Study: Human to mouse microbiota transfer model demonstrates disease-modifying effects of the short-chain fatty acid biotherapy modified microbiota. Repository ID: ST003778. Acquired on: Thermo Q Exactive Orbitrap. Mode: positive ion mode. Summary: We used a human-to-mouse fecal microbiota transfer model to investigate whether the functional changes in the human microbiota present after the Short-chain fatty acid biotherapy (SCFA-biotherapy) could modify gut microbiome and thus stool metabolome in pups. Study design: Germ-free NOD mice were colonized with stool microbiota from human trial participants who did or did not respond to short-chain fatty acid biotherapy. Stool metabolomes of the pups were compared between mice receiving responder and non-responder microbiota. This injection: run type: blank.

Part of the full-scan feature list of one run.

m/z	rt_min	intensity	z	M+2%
117.0662	16.58	8.7e4	-	-
265.1319	16.59	4.3e5	-	-
332.7896	16.59	3.7e5	-	-
245.9788	16.59	1.5e5	-	-
776.6122	16.59	1.4e5	-	-
98.9261	16.59	1.2e5	-	-
200.9214	16.59	1.1e5	-	-
416.2398	16.59	1.1e5	-	-
360.2391	16.61	4.0e5	-	-
622.7291	16.61	3.2e5	-	-
398.7700	16.61	2.8e5	-	-
478.7432	16.61	2.1e5	-	-
176.8920	16.61	1.9e5	-	-
122.9458	16.61	1.6e5	-	-
472.3782	16.61	1.1e5	-	-
372.7518	16.61	1.1e5	-	-
822.6389	16.61	1.1e5	-	-
94.9365	16.61	1.1e5	-	-
212.1126	16.61	1.0e5	-	-
165.1028	16.61	9.9e4	-	-
494.2484	16.62	1.2e5	-	-
340.3161	16.62	1.0e5	-	-
255.1909	16.62	1.0e5	-	-
171.0917	16.62	9.8e4	-	-
107.0656	16.62	9.2e4	-	-
170.0882	16.64	3.7e5	-	-
340.8296	16.64	2.8e5	-	-
436.7272	16.64	1.6e5	-	-
578.6996	16.64	1.1e5	-	-
960.5494	16.64	1.1e5	-	-
212.1765	16.65	2.0e5	-	-
128.0822	16.65	8.8e4	-	-
238.8763	16.67	2.5e5	-	-
522.7722	16.67	2.1e5	-	-
738.6576	16.67	1.6e5	-	-
211.1447	16.67	1.1e5	-	-
262.1439	16.67	1.0e5	-	-
234.8409	16.68	4.1e5	-	-
378.7866	16.68	3.3e5	-	-
414.7410	16.68	2.5e5	-	-
640.7002	16.68	1.9e5	-	-
576.7006	16.68	1.6e5	-	-
334.7885	16.68	1.3e5	-	-
236.8652	16.68	1.3e5	-	-
498.7244	16.68	1.2e5	-	-
265.2393	16.68	1.0e5	-	-
278.8303	16.70	4.5e5	-	-
288.0078	16.70	3.7e5	-	-
218.8666	16.70	3.5e5	-	-
492.3031	16.70	3.2e5	-	-
453.2780	16.70	1.6e5	-	-
262.8565	16.70	1.4e5	-	-
378.1761	16.70	1.1e5	-	-
179.1072	16.70	1.1e5	-	-
227.1527	16.70	9.9e4	-	-
476.7454	16.72	3.8e5	-	-
538.7455	16.72	2.9e5	-	-
676.6560	16.72	2.0e5	-	-
412.1929	16.72	1.6e5	-	-
540.7439	16.72	1.4e5	-	-
862.5925	16.72	1.3e5	-	-
114.8933	16.72	1.3e5	-	-
416.7397	16.72	1.2e5	-	-
235.1186	16.72	8.9e4	-	-
300.8121	16.73	3.6e5	-	-
560.7264	16.73	1.9e5	-	-
140.9180	16.73	1.8e5	-	-
462.7700	16.73	1.5e5	-	-
193.1345	16.73	1.3e5	-	-
679.5727	16.73	9.5e4	-	-
798.5943	16.73	8.7e4	-	-
316.7862	16.75	4.2e5	-	-
177.8793	16.75	2.8e5	-	-
422.8152	16.75	1.9e5	-	-
176.8502	16.75	1.9e5	-	-
362.8130	16.75	1.6e5	-	-
297.2007	16.75	1.5e5	-	-
94.9196	16.75	1.3e5	-	-
227.1395	16.75	9.6e4	-	-
438.7889	16.76	4.2e5	-	-
460.7717	16.76	3.3e5	-	-
322.8586	16.76	2.5e5	-	-
440.7878	16.76	1.8e5	-	-
840.6077	16.76	1.1e5	-	-
378.7176	16.78	1.2e5	-	-
290.8327	16.78	9.9e4	-	-
290.0050	16.78	9.3e4	-	-
114.1280	16.78	9.2e4	-	-
199.1704	16.78	8.9e4	-	-
176.8967	16.78	8.7e4	-	-
638.7027	16.79	3.7e5	-	-
370.7547	16.79	2.1e5	-	-
161.9053	16.79	1.4e5	-	-
272.0966	16.79	1.1e5	-	-
115.1233	16.79	1.0e5	-	-
150.0272	16.79	9.7e4	-	-
112.8960	16.81	2.0e5	-	-
252.8421	16.81	2.0e5	-	-
662.6820	16.81	1.4e5	-	-
472.3235	16.81	1.3e5	-	-
